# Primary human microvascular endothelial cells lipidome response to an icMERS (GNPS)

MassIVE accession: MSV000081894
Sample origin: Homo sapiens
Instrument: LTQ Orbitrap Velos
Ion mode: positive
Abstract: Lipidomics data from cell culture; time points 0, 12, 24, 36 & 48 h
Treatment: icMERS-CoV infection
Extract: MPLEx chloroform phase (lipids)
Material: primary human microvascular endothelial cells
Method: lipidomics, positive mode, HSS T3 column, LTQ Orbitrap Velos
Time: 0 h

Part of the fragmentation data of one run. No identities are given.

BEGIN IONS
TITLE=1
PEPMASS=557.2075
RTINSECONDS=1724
549.001 2
540.788 2
540.053 100
538.394 6
522.478 2
501.375 3
499.499 1
497.390 1
493.665 2
483.278 1
427.362 1
340.115 8
339.382 1
329.276 2
END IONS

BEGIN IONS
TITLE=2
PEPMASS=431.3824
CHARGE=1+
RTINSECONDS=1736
413.381 13
375.222 7
272.207 6
244.125 100
228.196 56
227.160 14
226.219 8
209.230 10
198.189 12
193.161 8
191.134 6
181.150 9
173.153 19
163.134 10
END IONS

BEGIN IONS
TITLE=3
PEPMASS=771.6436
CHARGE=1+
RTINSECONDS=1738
754.616 42
753.618 55
726.652 20
713.564 18
660.975 17
613.432 12
599.547 14
515.518 15
474.303 100
473.408 79
459.438 17
433.359 17
244.214 17
195.084 14
END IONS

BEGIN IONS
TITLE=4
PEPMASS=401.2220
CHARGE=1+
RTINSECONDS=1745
384.363 5
383.363 32
365.342 5
356.248 4
346.159 12
345.154 100
343.289 3
341.245 3
311.385 14
289.173 3
233.131 3
195.191 3
163.160 3
149.066 3
END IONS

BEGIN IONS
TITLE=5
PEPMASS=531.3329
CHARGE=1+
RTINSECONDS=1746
514.458 14
513.419 82
499.214 5
496.464 8
495.264 5
485.485 8
475.298 100
473.430 13
471.551 8
457.288 10
446.449 19
419.192 13
401.383 5
317.384 4
END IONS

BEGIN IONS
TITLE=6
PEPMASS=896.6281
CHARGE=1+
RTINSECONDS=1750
255.231 20
227.200 100
199.169 99
171.138 18
155.070 2
111.044 2
99.043 2
95.085 1
END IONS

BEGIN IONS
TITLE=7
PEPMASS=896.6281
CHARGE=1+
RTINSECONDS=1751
879.477 51
866.936 3
711.753 9
681.471 2
653.632 3
636.710 2
531.493 4
503.281 3
487.415 8
459.348 4
359.221 3
255.198 31
227.170 100
199.138 66
END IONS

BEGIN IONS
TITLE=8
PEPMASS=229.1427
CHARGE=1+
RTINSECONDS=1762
212.951 6
212.253 100
211.214 69
201.200 13
196.223 2
181.097 3
172.977 7
171.107 3
141.119 3
128.128 2
127.147 2
117.031 7
87.005 10
66.986 2
END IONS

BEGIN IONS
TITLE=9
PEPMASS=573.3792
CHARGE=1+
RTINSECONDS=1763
461.352 100
430.404 41
316.925 46
263.956 41
261.196 39
211.100 42
189.860 34
137.131 40
133.084 39
123.081 51
120.857 33
109.101 86
102.127 81
96.110 30
END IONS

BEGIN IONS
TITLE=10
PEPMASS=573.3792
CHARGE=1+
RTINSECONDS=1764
564.513 49
563.652 11
556.459 22
555.475 100
554.551 16
537.398 12
517.350 18
515.476 18
513.440 9
497.463 11
485.402 9
476.472 10
461.316 16
419.338 9
END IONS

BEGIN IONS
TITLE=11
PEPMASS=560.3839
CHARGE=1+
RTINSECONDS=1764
515.327 43
459.265 100
448.411 3
441.254 2
421.400 4
403.203 81
347.140 5
309.277 3
227.200 4
171.137 1
END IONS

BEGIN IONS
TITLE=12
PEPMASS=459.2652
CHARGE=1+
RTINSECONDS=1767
459.262 13
403.339 1
403.200 100
402.226 8
385.195 1
347.140 44
291.078 6
197.036 2
END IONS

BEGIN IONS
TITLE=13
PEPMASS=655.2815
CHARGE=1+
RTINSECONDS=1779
639.055 1
638.335 100
637.671 17
636.719 2
620.505 1
610.518 3
609.827 1
599.306 2
597.463 2
595.618 2
523.475 1
367.389 1
312.352 3
281.240 1
END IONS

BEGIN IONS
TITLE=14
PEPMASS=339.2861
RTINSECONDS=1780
322.388 7
321.333 100
309.352 5
304.280 5
283.288 15
265.309 8
225.149 5
221.136 5
211.224 6
197.099 5
163.139 4
151.182 7
149.165 7
135.124 8
END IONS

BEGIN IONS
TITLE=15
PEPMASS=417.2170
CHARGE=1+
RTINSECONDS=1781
400.384 4
399.316 15
389.379 2
381.427 2
375.205 11
363.224 12
362.248 3
361.207 100
359.394 1
319.147 8
305.190 5
291.200 1
211.096 1
149.126 1
END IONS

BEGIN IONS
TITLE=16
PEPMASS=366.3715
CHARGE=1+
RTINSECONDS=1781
322.310 32
191.179 20
165.163 32
163.148 25
151.148 56
149.132 23
137.132 41
135.117 21
125.132 22
123.117 100
111.116 55
109.101 83
97.101 47
95.085 36
END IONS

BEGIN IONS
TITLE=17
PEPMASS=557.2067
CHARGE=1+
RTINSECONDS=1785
549.473 3
548.754 7
540.182 100
539.522 43
538.491 11
525.375 2
522.450 2
521.454 2
512.229 4
501.354 8
497.474 3
494.401 3
469.470 2
340.017 11
END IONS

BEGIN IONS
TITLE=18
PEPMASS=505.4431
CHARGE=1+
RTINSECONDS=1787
497.607 1
496.952 4
490.592 1
488.389 9
487.477 12
449.276 1
447.449 1
394.347 3
393.364 100
351.338 4
311.374 1
281.216 28
239.168 2
END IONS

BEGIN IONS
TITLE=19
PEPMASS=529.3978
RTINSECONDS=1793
473.280 100
417.218 61
361.156 3
267.114 12
211.052 4
END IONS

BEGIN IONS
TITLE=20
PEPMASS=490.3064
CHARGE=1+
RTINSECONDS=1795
473.413 100
471.512 2
455.339 3
454.495 1
445.394 1
434.303 62
433.307 12
432.508 2
430.449 1
378.262 5
377.274 1
329.231 2
309.385 9
273.138 1
END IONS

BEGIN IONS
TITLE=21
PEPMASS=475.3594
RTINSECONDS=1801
475.360 7
419.224 100
418.221 31
417.217 2
365.179 1
363.162 25
362.159 16
361.156 3
326.312 3
325.309 5
306.097 2
196.141 19
195.137 27
109.101 3
END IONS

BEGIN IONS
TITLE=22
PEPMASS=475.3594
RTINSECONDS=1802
458.319 100
457.329 11
420.029 2
419.232 55
418.301 15
417.403 2
363.287 2
332.303 2
326.273 1
325.400 1
END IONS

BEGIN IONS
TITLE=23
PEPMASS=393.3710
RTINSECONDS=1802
393.366 100
376.258 31
351.361 19
335.330 17
281.244 28
169.119 14
151.148 40
149.132 12
137.132 36
123.116 62
111.116 18
109.101 88
97.101 15
95.085 39
END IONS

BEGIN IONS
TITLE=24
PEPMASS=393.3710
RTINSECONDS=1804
376.294 59
375.354 100
357.430 11
337.361 8
335.337 16
291.322 3
281.220 8
233.210 8
193.212 8
191.211 8
179.113 3
151.154 19
137.096 6
109.101 15
END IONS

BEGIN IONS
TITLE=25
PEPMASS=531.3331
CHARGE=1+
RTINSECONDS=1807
475.258 28
419.197 100
418.291 1
418.215 3
399.199 1
363.165 29
307.108 5
307.071 4
269.093 3
213.030 5
178.232 1
155.862 1
123.117 1
109.101 2
END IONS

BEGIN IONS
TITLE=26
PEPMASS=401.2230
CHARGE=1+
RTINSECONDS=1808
401.223 100
383.330 7
365.319 3
345.161 24
311.293 2
300.328 1
289.099 1
175.112 2
123.116 1
109.101 1
95.085 1
END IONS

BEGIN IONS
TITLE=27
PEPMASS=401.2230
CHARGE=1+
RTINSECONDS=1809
384.327 7
383.333 73
382.442 4
365.317 27
346.197 8
345.147 100
311.340 5
275.195 4
271.171 4
257.298 5
233.233 3
219.181 4
217.142 3
205.249 4
END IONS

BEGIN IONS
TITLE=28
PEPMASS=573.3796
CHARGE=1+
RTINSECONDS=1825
565.071 6
556.489 10
555.377 100
537.516 5
517.273 10
515.616 6
513.422 3
495.085 3
485.423 3
461.504 10
447.427 4
383.359 3
286.326 7
202.114 4
END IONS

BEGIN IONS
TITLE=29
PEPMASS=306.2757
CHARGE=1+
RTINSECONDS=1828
289.190 42
288.284 100
264.298 10
251.156 50
250.130 26
222.249 10
220.266 13
208.220 11
193.155 10
180.106 26
178.050 16
176.156 10
151.165 13
124.942 17
END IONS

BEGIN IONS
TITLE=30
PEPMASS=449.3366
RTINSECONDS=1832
432.418 5
431.348 100
421.392 4
413.420 16
403.406 5
393.297 10
391.324 11
389.332 7
376.386 3
375.399 6
319.262 3
165.103 4
151.148 4
123.136 6
END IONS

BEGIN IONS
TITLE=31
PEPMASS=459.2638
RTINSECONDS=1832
459.260 25
403.238 22
403.200 100
403.095 1
402.226 10
385.190 1
347.140 23
291.076 1
123.116 1
END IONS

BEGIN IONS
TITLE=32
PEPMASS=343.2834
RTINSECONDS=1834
326.321 7
325.312 100
315.383 40
301.340 14
298.320 15
287.242 28
283.286 8
273.246 7
269.292 7
259.245 7
255.215 5
231.158 19
217.168 13
119.055 6
END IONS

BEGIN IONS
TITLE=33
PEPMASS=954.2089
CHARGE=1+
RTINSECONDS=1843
937.120 8
936.014 1
598.183 40
580.843 2
580.170 100
552.242 2
339.987 10
END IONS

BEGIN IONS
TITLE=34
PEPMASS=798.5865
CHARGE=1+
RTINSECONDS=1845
781.564 49
780.655 100
778.482 17
763.621 18
739.680 29
735.600 17
657.650 26
613.634 21
515.271 29
461.298 29
460.266 78
459.291 71
414.409 16
184.083 16
END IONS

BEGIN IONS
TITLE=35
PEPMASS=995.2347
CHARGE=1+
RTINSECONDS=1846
978.997 53
977.956 100
910.580 27
882.051 18
872.567 15
865.659 19
856.647 17
837.030 20
735.450 34
691.572 19
659.419 19
593.368 23
518.521 15
309.360 16
END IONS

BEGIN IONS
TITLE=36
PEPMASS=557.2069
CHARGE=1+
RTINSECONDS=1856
549.082 3
540.739 2
539.982 100
538.582 8
537.883 2
522.690 3
521.412 3
515.430 1
501.380 8
500.503 1
499.448 2
483.278 2
339.936 10
183.112 9
END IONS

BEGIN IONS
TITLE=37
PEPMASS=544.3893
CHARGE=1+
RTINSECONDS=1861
527.438 37
526.432 100
525.722 14
509.375 17
501.423 9
499.512 11
488.330 92
487.674 32
481.413 29
457.275 52
439.428 13
432.377 10
431.526 9
390.445 17
END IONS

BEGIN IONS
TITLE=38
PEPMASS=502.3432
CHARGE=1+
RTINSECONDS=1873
485.359 46
484.469 5
467.305 2
457.242 100
446.324 1
390.332 2
363.340 1
221.021 1
END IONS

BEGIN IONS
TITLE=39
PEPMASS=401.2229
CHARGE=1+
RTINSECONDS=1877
384.428 11
383.342 100
365.341 43
356.352 4
355.310 12
346.196 12
345.223 84
299.295 6
289.190 5
271.241 5
257.174 5
233.170 4
219.226 5
175.127 5
END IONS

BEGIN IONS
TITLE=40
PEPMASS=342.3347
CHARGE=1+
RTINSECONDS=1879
324.325 65
314.341 100
312.325 15
296.330 12
286.283 14
282.315 11
270.316 8
268.300 5
118.086 5
111.116 5
109.101 9
97.101 10
96.088 7
95.085 16
END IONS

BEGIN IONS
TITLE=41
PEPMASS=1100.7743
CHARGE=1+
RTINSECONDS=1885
1083.832 35
1082.948 8
901.813 3
857.715 8
619.556 3
575.424 2
531.356 5
513.436 3
487.386 2
403.369 2
359.223 11
271.210 6
255.217 8
227.125 100
END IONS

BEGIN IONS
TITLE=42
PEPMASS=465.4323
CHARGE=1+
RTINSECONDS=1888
448.395 4
447.418 100
429.404 16
419.465 4
405.455 1
235.269 1
225.258 1
207.219 1
193.136 3
179.205 2
139.109 1
125.156 1
123.145 1
109.123 1
END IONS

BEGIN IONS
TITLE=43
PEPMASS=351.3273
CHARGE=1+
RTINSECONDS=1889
333.332 100
315.343 14
305.377 11
267.221 11
253.244 6
249.288 7
239.210 7
225.178 9
221.222 6
207.217 12
193.184 7
165.189 7
123.078 10
109.085 9
END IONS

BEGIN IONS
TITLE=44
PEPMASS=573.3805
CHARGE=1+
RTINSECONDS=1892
564.547 5
556.452 9
555.477 100
538.548 5
537.411 5
531.445 4
528.439 6
527.730 4
517.364 9
515.477 12
513.555 4
510.520 5
461.358 16
286.343 19
END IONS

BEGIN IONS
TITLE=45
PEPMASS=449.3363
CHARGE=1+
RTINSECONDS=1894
432.294 5
431.385 100
413.426 12
407.320 4
403.455 3
393.312 10
391.356 15
389.334 11
347.366 4
291.237 4
165.129 5
151.153 5
137.053 3
123.066 8
END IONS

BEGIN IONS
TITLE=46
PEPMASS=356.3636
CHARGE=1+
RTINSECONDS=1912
339.331 14
338.374 100
328.336 6
315.358 3
314.320 8
312.381 2
311.166 3
310.366 9
300.289 8
298.828 4
295.312 10
284.971 2
244.286 2
242.255 2
END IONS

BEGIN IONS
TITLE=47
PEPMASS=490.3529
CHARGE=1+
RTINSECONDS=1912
434.254 25
378.190 100
377.188 37
322.129 14
321.125 8
253.170 8
252.168 15
251.164 9
235.160 9
234.157 18
233.153 15
206.162 12
205.159 7
109.101 5
END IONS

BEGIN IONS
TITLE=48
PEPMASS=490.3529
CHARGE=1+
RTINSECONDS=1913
473.350 100
472.538 15
455.224 4
434.286 41
433.272 7
432.480 1
378.250 2
377.262 2
329.130 3
273.153 1
151.147 1
END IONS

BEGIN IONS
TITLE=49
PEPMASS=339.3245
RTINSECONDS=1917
322.372 8
321.318 100
303.329 31
283.301 10
269.300 4
265.321 4
255.318 5
225.207 5
211.250 4
163.180 3
137.140 4
135.095 5
123.161 8
81.082 5
END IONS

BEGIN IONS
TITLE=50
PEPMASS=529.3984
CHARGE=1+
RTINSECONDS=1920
473.281 98
417.218 100
382.823 1
361.156 8
308.368 1
276.864 2
267.114 20
254.111 1
227.021 1
211.051 10
141.045 1
112.023 1
109.101 1
100.112 1
END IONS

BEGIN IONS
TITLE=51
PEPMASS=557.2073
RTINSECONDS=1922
548.947 3
539.999 100
538.251 4
512.416 1
511.141 2
501.414 7
500.338 3
499.342 2
494.528 2
483.303 1
476.556 2
469.502 1
339.978 9
183.232 10
END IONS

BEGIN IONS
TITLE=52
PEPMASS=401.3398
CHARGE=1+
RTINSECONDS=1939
401.337 100
384.393 15
383.334 84
366.312 4
365.316 45
356.299 4
355.400 6
345.285 6
341.407 3
275.294 3
271.171 5
257.251 5
247.240 3
175.093 5
END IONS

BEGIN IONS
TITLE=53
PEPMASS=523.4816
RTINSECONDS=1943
506.395 17
505.399 100
491.484 4
487.483 14
478.336 7
477.324 13
467.263 3
465.455 12
463.336 13
459.396 6
449.506 6
435.385 12
349.196 3
169.129 4
END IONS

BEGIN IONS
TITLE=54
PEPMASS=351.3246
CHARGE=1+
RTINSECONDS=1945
351.322 99
333.314 54
183.138 75
179.179 31
165.163 31
165.127 31
151.148 49
137.132 100
123.117 82
113.059 43
111.116 33
109.101 82
97.101 35
95.085 57
END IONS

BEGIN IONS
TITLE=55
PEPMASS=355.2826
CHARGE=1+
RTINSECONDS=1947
338.341 13
337.335 87
327.211 64
300.219 10
299.190 100
295.306 12
285.147 11
281.250 8
271.115 6
267.227 19
243.257 84
233.118 32
229.237 8
131.020 41
END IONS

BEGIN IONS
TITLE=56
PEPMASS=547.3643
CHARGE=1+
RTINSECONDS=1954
530.453 100
529.406 53
515.558 5
512.377 3
511.424 4
502.417 4
491.412 6
489.468 13
487.458 3
475.222 7
473.471 2
419.233 2
417.412 2
263.145 2
END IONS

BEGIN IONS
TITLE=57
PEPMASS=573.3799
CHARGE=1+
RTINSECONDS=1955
564.764 3
556.393 15
555.375 100
537.431 6
528.655 4
517.397 11
515.427 16
513.323 3
511.380 3
461.451 4
435.408 4
389.322 3
383.273 3
286.298 8
END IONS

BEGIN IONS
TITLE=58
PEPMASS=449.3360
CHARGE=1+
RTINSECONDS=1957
432.305 7
431.352 100
421.354 3
413.377 11
403.413 5
393.280 9
391.381 20
389.377 11
376.319 4
375.301 5
361.416 4
165.192 3
151.176 4
123.150 7
END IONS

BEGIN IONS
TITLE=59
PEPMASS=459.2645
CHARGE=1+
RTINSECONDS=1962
441.242 3
403.190 100
347.134 1
END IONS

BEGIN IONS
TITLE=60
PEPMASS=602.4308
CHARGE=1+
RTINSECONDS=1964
593.407 18
585.485 100
584.530 63
583.525 19
567.462 14
557.378 30
556.505 10
539.618 7
529.586 8
515.374 84
514.696 14
497.590 8
313.148 15
265.321 7
END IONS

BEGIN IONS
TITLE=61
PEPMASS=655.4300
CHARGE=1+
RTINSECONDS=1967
638.209 100
610.538 5
599.397 11
597.611 7
595.369 4
579.591 6
543.461 3
371.360 4
367.356 3
337.083 3
328.394 4
299.792 4
281.290 5
271.342 5
END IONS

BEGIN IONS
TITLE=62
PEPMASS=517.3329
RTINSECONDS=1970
517.337 31
499.332 2
474.304 2
461.272 100
460.268 22
443.269 14
405.209 100
404.206 56
403.203 9
387.207 13
349.146 8
348.143 8
347.141 3
227.200 9
END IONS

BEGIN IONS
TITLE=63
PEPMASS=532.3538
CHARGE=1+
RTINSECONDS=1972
513.423 4
476.260 37
475.247 4
458.289 8
420.199 100
419.195 31
378.190 4
364.168 27
363.164 17
293.207 5
292.201 5
213.028 4
182.168 3
91.898 3
END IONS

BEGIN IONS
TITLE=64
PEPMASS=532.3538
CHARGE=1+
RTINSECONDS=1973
517.440 2
515.354 17
514.372 34
487.437 4
486.556 2
477.210 2
476.271 100
475.288 20
469.327 2
420.316 8
391.479 1
337.332 1
270.302 4
192.249 1
END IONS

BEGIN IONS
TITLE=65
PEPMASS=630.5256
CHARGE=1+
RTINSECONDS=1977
615.556 2
613.463 2
612.527 6
558.559 2
519.377 20
518.368 100
501.484 2
477.426 3
476.397 13
475.390 8
363.349 3
342.265 4
341.229 5
270.286 5
END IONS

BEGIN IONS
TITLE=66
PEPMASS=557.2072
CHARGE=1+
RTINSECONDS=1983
549.032 2
540.100 100
538.452 2
501.352 26
445.290 2
340.026 9
183.200 11
END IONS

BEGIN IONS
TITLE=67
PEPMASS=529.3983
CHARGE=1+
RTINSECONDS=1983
473.281 81
417.218 100
361.156 10
267.114 16
211.052 7
END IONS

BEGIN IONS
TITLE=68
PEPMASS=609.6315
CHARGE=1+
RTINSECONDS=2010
597.947 25
593.487 4
592.574 18
591.505 21
554.384 8
553.295 17
549.471 5
355.108 26
312.982 4
312.299 100
298.340 7
283.342 4
255.247 4
227.160 5
END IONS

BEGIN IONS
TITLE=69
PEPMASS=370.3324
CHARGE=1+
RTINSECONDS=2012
353.276 12
352.351 100
335.417 6
334.362 23
328.311 10
244.238 2
243.184 2
149.128 1
135.180 1
124.125 2
97.101 3
95.108 3
86.113 1
83.072 2
END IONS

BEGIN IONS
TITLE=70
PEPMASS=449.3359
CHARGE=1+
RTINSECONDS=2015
432.358 6
431.397 100
419.393 4
413.373 11
393.431 4
391.365 8
375.325 4
323.201 4
307.337 4
289.336 3
165.163 5
151.196 6
137.163 3
123.149 6
END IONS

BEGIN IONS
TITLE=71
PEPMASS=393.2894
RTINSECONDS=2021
376.275 93
375.325 100
357.352 16
351.358 12
335.354 65
281.153 65
280.162 32
167.048 12
151.065 36
150.010 50
149.027 63
114.083 15
113.098 26
71.080 13
END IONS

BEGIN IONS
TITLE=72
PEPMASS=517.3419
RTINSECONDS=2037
500.544 4
499.507 36
487.478 3
474.452 9
473.470 2
472.432 3
471.470 3
461.287 100
459.474 5
443.353 11
431.332 6
405.214 7
387.338 2
364.297 2
END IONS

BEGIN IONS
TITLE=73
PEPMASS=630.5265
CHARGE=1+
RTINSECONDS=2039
615.634 2
544.484 5
543.453 4
519.401 7
518.430 100
517.458 29
476.434 9
475.465 6
432.323 4
431.340 6
364.296 2
363.282 2
342.310 2
341.359 3
END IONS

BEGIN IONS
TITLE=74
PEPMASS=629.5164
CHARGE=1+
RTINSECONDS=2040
629.522 100
614.497 2
557.477 1
556.468 1
543.460 9
517.396 41
500.405 1
487.398 3
475.399 7
461.334 3
431.336 22
363.274 2
341.305 2
95.085 1
END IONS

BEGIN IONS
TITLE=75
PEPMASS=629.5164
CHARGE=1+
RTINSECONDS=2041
612.471 4
611.664 3
599.451 2
543.430 16
518.390 18
517.423 100
487.417 7
476.441 4
475.423 5
461.362 5
431.362 17
364.346 4
342.329 3
341.308 9
END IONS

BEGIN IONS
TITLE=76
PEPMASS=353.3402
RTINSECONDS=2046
353.336 100
335.331 15
317.319 13
191.179 16
151.148 18
149.132 38
137.132 15
125.132 11
125.096 20
123.117 30
111.117 27
109.101 53
97.101 23
95.085 17
END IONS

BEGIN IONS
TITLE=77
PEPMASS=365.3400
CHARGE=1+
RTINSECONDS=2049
347.347 100
329.319 16
319.364 23
309.290 14
295.347 12
281.229 20
267.210 13
253.212 11
239.289 17
225.207 14
207.242 10
169.130 11
137.085 10
123.107 11
END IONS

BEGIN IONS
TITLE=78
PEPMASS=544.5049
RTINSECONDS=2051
527.443 9
526.474 8
501.502 4
499.560 3
489.417 15
488.379 11
487.485 3
433.505 20
432.409 100
431.398 10
406.430 12
405.405 46
293.195 4
140.182 7
END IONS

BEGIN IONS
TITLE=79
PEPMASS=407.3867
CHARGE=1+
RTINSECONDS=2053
389.399 100
365.427 6
351.385 8
349.418 14
347.354 6
309.311 4
295.101 22
277.061 5
207.222 4
193.234 4
165.214 10
151.185 12
137.102 7
123.087 21
END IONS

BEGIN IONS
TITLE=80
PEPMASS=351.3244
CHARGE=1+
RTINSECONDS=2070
351.322 71
333.314 65
183.138 75
165.164 33
165.127 34
151.148 44
141.091 32
137.132 100
123.117 77
113.059 32
111.116 35
109.101 79
97.101 38
95.085 61
END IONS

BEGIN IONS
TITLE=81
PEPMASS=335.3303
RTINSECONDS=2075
191.179 39
167.143 43
149.132 45
137.132 36
135.117 31
125.096 43
123.117 100
121.101 39
111.117 49
109.101 85
107.085 33
97.101 37
97.064 36
95.085 48
END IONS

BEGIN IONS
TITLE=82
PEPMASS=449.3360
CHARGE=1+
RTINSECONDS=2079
432.451 5
431.419 100
419.497 3
413.415 12
403.338 5
393.337 3
389.359 6
279.286 3
277.285 3
179.134 3
165.143 4
139.167 3
123.154 7
109.094 5
END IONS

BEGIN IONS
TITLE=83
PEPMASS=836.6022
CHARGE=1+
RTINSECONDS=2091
819.572 23
818.448 3
777.492 1
749.590 2
738.609 1
652.302 1
651.516 78
531.304 1
487.298 5
255.244 1
227.144 100
199.198 1
END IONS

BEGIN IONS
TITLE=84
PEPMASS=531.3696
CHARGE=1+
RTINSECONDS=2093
518.966 6
489.312 14
486.316 9
475.256 37
457.286 48
433.250 66
430.253 14
419.196 85
401.223 31
386.801 6
377.187 100
347.170 7
227.082 11
109.101 14
END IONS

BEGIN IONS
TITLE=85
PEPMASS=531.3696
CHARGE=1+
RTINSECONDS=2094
514.452 4
513.338 49
495.460 3
489.295 6
486.356 13
485.494 5
476.084 3
475.258 100
474.440 7
473.340 5
459.358 3
457.316 5
433.341 3
419.261 5
END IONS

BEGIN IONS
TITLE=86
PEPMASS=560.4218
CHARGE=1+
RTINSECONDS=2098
543.342 85
542.497 100
541.589 19
525.528 14
515.337 63
514.456 17
504.318 33
503.587 24
502.558 17
499.378 11
476.344 11
473.240 91
441.435 12
417.185 19
END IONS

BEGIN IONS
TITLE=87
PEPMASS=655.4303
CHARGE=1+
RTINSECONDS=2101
646.310 4
638.851 5
638.097 100
599.421 14
597.546 25
596.002 4
581.635 8
567.492 4
553.636 7
543.405 41
529.456 13
335.892 4
298.735 4
227.213 4
END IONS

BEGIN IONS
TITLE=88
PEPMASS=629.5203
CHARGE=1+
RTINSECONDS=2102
629.522 100
614.499 2
557.478 1
556.468 1
555.463 1
543.461 8
517.396 41
500.406 1
487.398 3
475.399 8
461.334 3
431.336 22
364.281 1
363.274 2
END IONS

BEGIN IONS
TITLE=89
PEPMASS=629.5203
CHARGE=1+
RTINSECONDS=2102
614.549 1
599.642 2
573.563 1
543.518 14
518.437 2
517.414 100
500.437 1
487.395 7
475.416 3
461.351 5
431.390 17
364.320 3
341.310 1
END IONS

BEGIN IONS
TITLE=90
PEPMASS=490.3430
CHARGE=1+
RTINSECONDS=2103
474.106 2
473.306 100
472.336 24
462.409 2
455.256 16
445.412 4
434.359 3
432.478 2
430.434 2
427.200 4
378.366 6
329.144 13
220.253 2
151.191 5
END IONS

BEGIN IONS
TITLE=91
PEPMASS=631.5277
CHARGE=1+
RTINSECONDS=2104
631.531 100
545.467 5
544.464 3
519.405 22
518.402 21
477.406 15
476.404 27
475.399 10
433.342 10
432.339 15
431.335 5
364.278 7
363.274 5
140.107 3
END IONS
